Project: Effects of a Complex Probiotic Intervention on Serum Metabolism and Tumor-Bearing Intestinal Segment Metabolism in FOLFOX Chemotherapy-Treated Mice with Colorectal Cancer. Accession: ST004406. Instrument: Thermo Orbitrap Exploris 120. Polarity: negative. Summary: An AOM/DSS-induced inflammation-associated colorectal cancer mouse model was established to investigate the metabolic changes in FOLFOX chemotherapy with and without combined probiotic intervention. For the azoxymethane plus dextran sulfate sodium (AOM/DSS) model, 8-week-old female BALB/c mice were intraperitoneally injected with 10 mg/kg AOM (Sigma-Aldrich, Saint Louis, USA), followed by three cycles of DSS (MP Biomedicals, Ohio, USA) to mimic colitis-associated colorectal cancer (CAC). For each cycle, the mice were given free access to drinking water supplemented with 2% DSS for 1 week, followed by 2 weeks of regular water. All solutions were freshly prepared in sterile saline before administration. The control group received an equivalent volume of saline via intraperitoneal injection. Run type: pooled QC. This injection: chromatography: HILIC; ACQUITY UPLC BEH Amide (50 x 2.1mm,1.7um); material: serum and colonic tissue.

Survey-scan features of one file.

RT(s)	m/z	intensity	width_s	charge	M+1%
91	1005.685	1.8e5	4	-	-
91	785.500	1.6e5	28	-	-
91	979.676	1.6e5	27	-	-
91	1013.758	1.4e5	23	-	-
91	1030.350	1.2e5	15	-	-
91	1081.509	1.2e5	11	-	-
91	878.751	1.1e5	7	-	-
91	550.661	1.1e5	6	-	-
91	834.508	1.0e5	7	-	-
91	1090.268	9.9e4	22	2	154
91	1052.678	5.7e5	31	-	-
91	874.667	3.5e5	36	1	36
91	730.000	3.2e5	30	-	-
91	976.682	1.7e5	29	-	-
91	729.001	1.6e5	29	-	-
91	838.747	1.5e5	22	-	-
91	1049.516	1.1e5	3	-	-
91	971.011	1.0e5	4	2	123
91	868.614	1.0e5	9	-	-
92	311.222	1.7e6	8	1	22
92	944.508	9.7e5	29	2	93
92	1077.016	2.2e5	29	-	-
92	1066.262	1.8e5	19	2	109
92	1063.762	1.8e5	17	-	-
92	929.261	1.8e5	23	-	-
92	892.005	1.4e5	29	-	-
92	871.685	1.1e5	9	-	-
92	1158.769	9.3e4	8	-	-
93	836.505	3.5e5	9	-	-
93	930.759	3.4e5	29	-	-
93	1078.014	2.9e5	29	-	-
93	785.998	2.1e5	30	-	-
93	1055.340	2.1e5	30	-	-
93	1009.762	2.0e5	27	-	-
93	799.339	1.4e5	7	-	-
93	907.601	1.4e5	11	-	-
93	921.573	1.3e5	11	-	-
93	1025.014	1.1e5	5	2	143
93	1118.763	9.8e4	4	-	-
93	131.071	9.2e4	8	-	-
93	905.255	2.1e5	26	-	-
93	1173.765	1.7e5	27	-	-
93	890.008	1.5e5	29	-	-
93	660.660	1.5e5	9	-	-
93	942.263	1.3e5	5	-	-
93	1019.006	1.3e5	8	3	165
93	930.010	1.1e5	7	-	-
93	906.604	1.1e5	7	-	-
93	470.279	1.1e5	4	-	-
94	305.053	3.3e5	7	-	-
94	1012.013	2.2e5	29	-	-
94	94.183	2.0e5	11	-	-
94	1092.265	1.9e5	23	-	-
94	933.255	1.9e5	29	-	-
94	1160.015	1.6e5	27	-	-
94	307.050	1.3e5	3	-	-
94	782.003	1.1e5	5	2	105
94	768.580	1.1e5	7	-	-
94	972.008	1.0e5	7	-	-
94	137.024	9.8e4	5	-	-
94	93.959	8.6e4	5	-	-
95	1080.011	2.1e5	29	-	-
95	1171.269	2.0e5	29	-	-
95	783.503	1.8e5	29	2	143
95	1064.266	1.7e5	29	-	-
95	657.997	1.4e5	6	-	-
95	821.001	1.2e5	5	-	-
95	1034.012	1.1e5	6	-	-
95	923.573	1.0e5	6	-	-
95	94.294	9.9e4	7	-	-
95	167.033	9.9e4	3	-	-
95	836.338	9.1e4	4	-	-
95	248.979	8.5e4	6	-	-
95	833.628	5.7e5	11	1	53
95	822.624	2.6e5	15	-	-
95	905.600	2.0e5	12	-	-
95	1145.267	1.8e5	26	1	73
95	1103.517	1.5e5	29	-	-
95	1157.021	1.4e5	9	-	-
96	1106.013	2.5e5	28	-	-
96	891.006	1.8e5	27	-	-
96	330.480	1.3e5	7	-	-
96	743.554	1.0e5	8	-	-
96	797.509	9.5e4	3	-	-
97	409.984	1.0e5	5	-	-
97	1133.015	9.4e4	5	-	-
97	933.005	8.0e4	3	-	-
97	837.751	1.6e5	9	-	-
98	946.673	1.7e5	29	-	-
98	658.663	1.4e5	5	-	-
98	947.753	1.3e5	7	-	-
98	622.662	9.4e4	5	-	-
99	731.498	2.0e5	8	-	-
99	1185.518	1.5e5	25	-	-
99	889.509	1.2e5	5	-	-
99	930.260	2.6e5	26	-	-
99	1035.676	2.5e5	29	-	-
99	1010.263	2.1e5	29	-	-
99	1015.677	1.8e5	30	-	-
99	1065.762	1.8e5	29	-	-
99	1091.764	1.6e5	8	-	-
100	946.006	8.9e5	30	-	-
100	222.025	5.8e5	3	-	-
100	932.755	2.2e5	29	-	-
100	784.501	2.1e5	29	-	-
100	319.239	1.7e5	21	-	-
101	202.108	1.6e6	3	-	-
101	81.948	1.2e6	3	-	-
101	579.388	1.1e6	2	-	-
101	71.014	1.1e6	4	-	-
101	149.045	6.3e5	3	-	-
101	1015.345	5.0e5	30	-	-
101	982.007	4.8e5	30	-	-
101	731.997	4.0e5	4	1	26
101	947.503	3.8e5	28	2	89
101	137.035	3.5e5	5	-	-
101	1105.015	3.2e5	29	-	-
101	1011.262	2.8e5	29	-	-
101	317.224	2.5e5	24	-	-
101	297.206	2.1e5	4	-	-
101	291.208	1.5e5	23	-	-
101	110.898	1.3e6	3	-	-
101	361.201	9.7e5	4	-	-
101	655.423	9.1e5	2	-	-
101	275.093	8.8e5	2	-	-
101	137.986	7.2e5	2	-	-
101	209.031	6.7e5	2	-	-
101	273.170	6.2e5	6	-	-
101	75.008	5.8e5	16	-	-
101	817.597	5.5e5	3	1	57
101	443.255	5.3e5	7	-	-
101	144.045	5.3e5	2	-	-
101	823.626	3.3e5	4	-	-
101	163.840	3.2e5	5	-	-
101	197.021	3.2e5	39	-	-
101	116.035	3.2e5	19	-	-
101	315.208	3.1e5	17	-	-
101	147.066	3.1e5	7	-	-
101	445.252	2.5e5	3	-	-
101	105.019	2.4e5	11	-	-
101	145.050	2.2e5	7	-	-
102	793.592	1.8e6	3	1	41
102	761.536	1.4e6	3	-	-
102	947.575	1.3e6	2	-	-
102	215.032	1.3e6	8	-	-
102	819.613	1.2e6	3	1	49
102	791.579	1.1e6	4	-	-
102	779.580	9.5e5	3	1	49
102	191.019	9.1e5	15	-	-
102	85.063	8.8e5	3	-	-
102	74.024	8.8e5	3	-	-
102	296.099	8.0e5	3	-	-
102	839.495	7.9e5	4	-	-
102	821.622	7.7e5	4	-	-
102	792.530	7.0e5	4	-	-
102	122.975	6.5e5	8	-	-
102	332.076	6.3e5	3	-	-
102	287.089	5.8e5	3	-	-
102	869.423	5.8e5	3	-	-
102	789.567	4.9e5	5	-	-
102	841.492	4.9e5	4	-	-
102	217.029	4.5e5	7	-	-
102	228.992	4.4e5	5	-	-
102	685.526	4.4e5	6	-	-
102	884.533	4.4e5	3	-	-
102	165.019	4.4e5	5	-	-
102	85.175	4.2e5	3	-	-
102	276.075	4.2e5	3	-	-
102	820.556	3.9e5	2	-	-
102	303.011	3.8e5	5	-	-
102	847.435	3.8e5	3	-	-
102	231.027	3.5e5	5	-	-
102	849.429	3.2e5	3	-	-
102	112.896	2.8e5	4	-	-
102	309.206	2.4e5	9	-	-
102	887.396	2.4e5	3	-	-
102	81.836	2.4e5	4	-	-
102	85.285	2.3e5	3	-	-
102	187.018	2.2e5	18	-	-
103	792.585	1.6e6	5	-	-
103	762.540	1.4e6	7	-	-
103	395.099	1.2e6	3	-	-
103	163.060	1.1e6	7	-	-
103	823.521	9.1e5	3	1	45
103	311.221	8.8e5	5	-	-
103	883.615	8.7e5	4	-	-
103	82.282	8.2e5	5	-	-
103	617.270	7.8e5	13	-	-
103	119.946	6.3e5	4	-	-
103	871.422	6.0e5	5	-	-
103	790.568	5.2e5	5	-	-
103	279.134	5.0e5	3	-	-
103	81.724	4.8e5	5	-	-
103	715.572	4.6e5	4	-	-
103	200.032	3.6e5	10	-	-
103	807.612	3.3e5	5	-	-
103	157.061	3.3e5	5	-	-
103	809.452	3.2e5	5	-	-
103	853.451	3.0e5	4	-	-
103	85.029	2.6e5	14	-	-
103	198.017	2.3e5	8	-	-
103	299.185	2.2e5	6	-	-
103	184.385	2.0e5	5	-	-
103	593.271	1.9e5	9	-	-
103	211.000	1.9e5	13	-	-
103	323.221	1.8e5	3	-	-
103	88.388	1.6e5	3	-	-
103	228.027	1.2e6	6	-	-
103	116.928	9.2e5	14	-	-
103	275.103	9.1e5	3	-	-
103	283.986	8.0e5	4	-	-
103	787.594	7.5e5	4	1	57
103	822.509	7.1e5	5	-	-
103	185.021	6.5e5	15	-	-
103	838.482	6.4e5	5	-	-
103	226.011	6.2e5	5	-	-
103	345.169	5.5e5	3	-	-
103	84.951	5.3e5	6	-	-
103	660.257	4.2e5	7	-	-
103	381.146	3.6e5	3	-	-
103	82.172	3.2e5	5	-	-
103	244.082	3.2e5	13	-	-
103	840.488	3.1e5	6	-	-
103	662.254	2.9e5	7	-	-
103	369.227	2.8e5	8	-	-
103	778.571	2.8e5	5	-	-
103	163.039	2.8e5	13	-	-
103	329.151	2.8e5	7	-	-
103	678.229	2.7e5	6	-	-
103	440.177	2.6e5	12	-	-
103	469.099	2.2e5	3	-	-
103	405.203	2.1e5	3	-	-
103	173.008	1.8e5	7	-	-
104	112.985	9.9e5	16	-	-
104	223.075	8.9e5	3	-	-
104	136.891	8.3e5	9	-	-
104	775.593	7.9e5	5	1	50
104	131.034	6.8e5	13	-	-
104	871.687	6.4e5	11	1	56
104	87.045	5.2e5	11	-	-
104	227.043	5.1e5	11	-	-
104	923.593	4.6e5	6	-	-
104	179.988	3.9e5	17	-	-
104	594.377	2.9e5	5	-	-
104	262.092	2.3e5	12	-	-
104	115.003	2.3e5	5	-	-
104	686.530	2.2e5	5	-	-
104	133.050	1.8e5	11	-	-
104	820.495	1.6e5	4	-	-
105	87.008	1.6e6	5	-	-
105	805.605	1.2e6	5	1	52
105	214.027	1.1e6	3	-	-
105	134.061	1.0e6	3	-	-
105	415.159	7.9e5	3	-	-
105	819.537	7.2e5	5	1	51
105	253.216	6.0e5	84	-	-
105	335.100	4.5e5	4	-	-
105	99.008	4.3e5	14	-	-
105	151.947	2.7e5	14	-	-
105	121.029	2.5e5	12	-	-
105	80.391	2.1e5	5	-	-
105	659.054	1.6e5	40	-	-
105	182.075	1.7e6	3	-	-
105	219.058	1.4e6	3	-	-
105	84.732	1.1e6	5	-	-
105	843.581	9.2e5	4	1	50
105	701.412	7.1e5	3	-	-
105	750.538	6.6e5	7	-	-
105	139.092	6.6e5	3	-	-
105	721.381	5.9e5	3	-	-
105	745.382	4.5e5	3	-	-
105	859.557	3.6e5	4	-	-
105	835.510	3.5e5	5	-	-
105	192.958	3.1e5	11	-	-
105	221.055	2.9e5	3	-	-
105	744.561	2.8e5	3	-	-
105	84.843	2.7e5	5	-	-
105	816.572	2.4e5	9	-	-
105	84.396	2.4e5	3	-	-
105	861.548	1.9e5	3	-	-
105	151.061	1.8e5	5	-	-
105	162.982	1.8e5	11	-	-
105	573.350	1.8e5	3	-	-
105	727.521	1.7e5	5	-	-
105	574.343	1.3e5	4	-	-
106	188.092	1.8e6	3	-	-
106	176.038	1.6e6	4	-	-
106	181.086	1.0e6	3	-	-
106	189.058	9.4e5	3	-	-
106	73.029	5.2e5	13	-	-
106	706.444	4.9e5	3	-	-
106	184.097	4.7e5	3	-	-
106	429.240	2.4e5	5	-	-
106	83.063	1.5e5	3	-	-
107	709.503	1.5e6	7	1	41
107	265.118	1.3e6	3	-	-
107	531.316	6.7e5	3	-	-
107	130.087	3.8e5	5	-	-
107	673.525	2.9e5	5	-	-
107	162.022	2.9e5	3	-	-
107	473.144	2.3e5	3	-	-
107	334.160	2.2e5	3	-	-
107	237.060	2.0e5	9	-	-
107	1147.635	2.0e5	3	-	-
107	553.308	1.7e5	6	-	-
107	115.040	1.1e6	13	-	-
107	733.547	1.1e6	6	1	43
107	146.965	9.5e5	7	-	-
107	528.307	9.3e5	6	-	-
107	481.234	7.5e5	3	-	-
107	177.040	6.0e5	11	-	-
107	642.426	5.6e5	7	1	45
107	393.263	5.4e5	6	-	-
107	129.055	5.4e5	18	-	-
107	701.558	4.1e5	3	-	-
107	652.233	4.0e5	5	-	-
107	803.587	3.8e5	3	-	-
107	154.947	3.6e5	18	-	-
107	654.229	3.1e5	6	-	-
107	151.039	2.9e5	3	-	-
107	642.483	2.7e5	3	-	-
107	143.034	2.6e5	7	-	-
107	1145.626	2.4e5	3	-	-
107	145.014	2.1e5	13	-	-
107	659.281	2.0e5	3	-	-
107	159.029	2.0e5	10	-	-
107	221.066	1.7e5	9	-	-
107	86.024	1.6e5	9	-	-
107	627.401	1.4e5	5	-	-
108	457.234	1.4e6	3	1	27
108	616.292	7.9e5	5	-	-
108	492.344	7.2e5	6	1	33
108	636.258	6.7e5	7	1	34
108	666.468	6.4e5	6	1	40
108	1102.656	6.4e5	4	-	-
108	542.322	6.3e5	3	-	-
108	514.305	6.3e5	5	1	34
108	618.288	6.1e5	4	1	35
108	1099.641	5.3e5	3	-	-
108	614.274	5.2e5	3	-	-
108	119.016	4.5e5	5	-	-
108	76.970	4.3e5	4	-	-
108	624.386	4.3e5	5	-	-
108	401.208	4.2e5	3	-	-
108	632.266	4.0e5	5	-	-
108	634.262	3.8e5	5	-	-
108	640.411	3.6e5	5	-	-
108	248.092	3.5e5	11	-	-
108	463.281	3.5e5	3	-	-
108	796.366	3.1e5	3	-	-
108	646.369	2.9e5	5	-	-
108	587.356	2.7e5	4	-	-
108	240.035	2.2e5	11	-	-
108	187.097	1.9e5	3	-	-
108	641.293	1.8e5	3	-	-
108	193.001	1.7e5	11	-	-
109	1079.667	1.6e6	5	-	-
109	508.339	1.4e6	5	-	-
109	1081.686	1.1e6	5	-	-
109	529.299	9.9e5	3	-	-
109	193.050	7.9e5	5	-	-
109	459.251	7.1e5	3	-	-
109	97.040	5.8e5	16	-	-
109	1104.666	4.4e5	7	1	69
109	139.037	4.3e5	3	-	-
109	576.365	3.6e5	3	-	-
109	1083.691	3.5e5	3	-	-
109	259.012	3.2e5	5	-	-
109	461.266	3.0e5	3	-	-
109	643.310	2.7e5	3	-	-
109	794.350	2.5e5	3	-	-
109	1137.625	2.3e5	3	-	-
109	307.094	2.1e5	5	-	-
109	582.436	1.9e5	3	-	-
109	1108.709	1.5e5	3	-	-
109	1075.633	1.6e6	5	1	88
109	1073.622	1.4e6	6	1	57
109	544.316	1.0e6	6	1	37
109	612.259	1.0e6	5	1	28
109	628.232	5.9e5	4	-	-
109	622.371	5.5e5	5	1	38
109	630.228	4.6e5	3	-	-
109	639.278	3.3e5	4	-	-
109	576.284	3.1e5	5	-	-
109	792.336	3.0e5	3	-	-
109	131.071	3.0e5	3	-	-
109	620.355	3.0e5	3	-	-
109	142.050	2.6e5	18	-	-
109	518.324	2.6e5	3	-	-
109	1047.636	2.3e5	5	-	-
109	515.238	2.3e5	3	-	-
109	325.079	2.2e5	3	-	-
109	740.362	2.1e5	7	-	-
109	596.356	2.0e5	3	-	-
109	112.015	2.0e5	13	-	-
109	218.005	2.0e5	7	-	-
109	652.453	1.5e5	3	-	-
110	409.235	1.8e6	5	1	21
110	1053.658	1.5e6	6	1	52
110	538.350	9.8e5	5	1	43
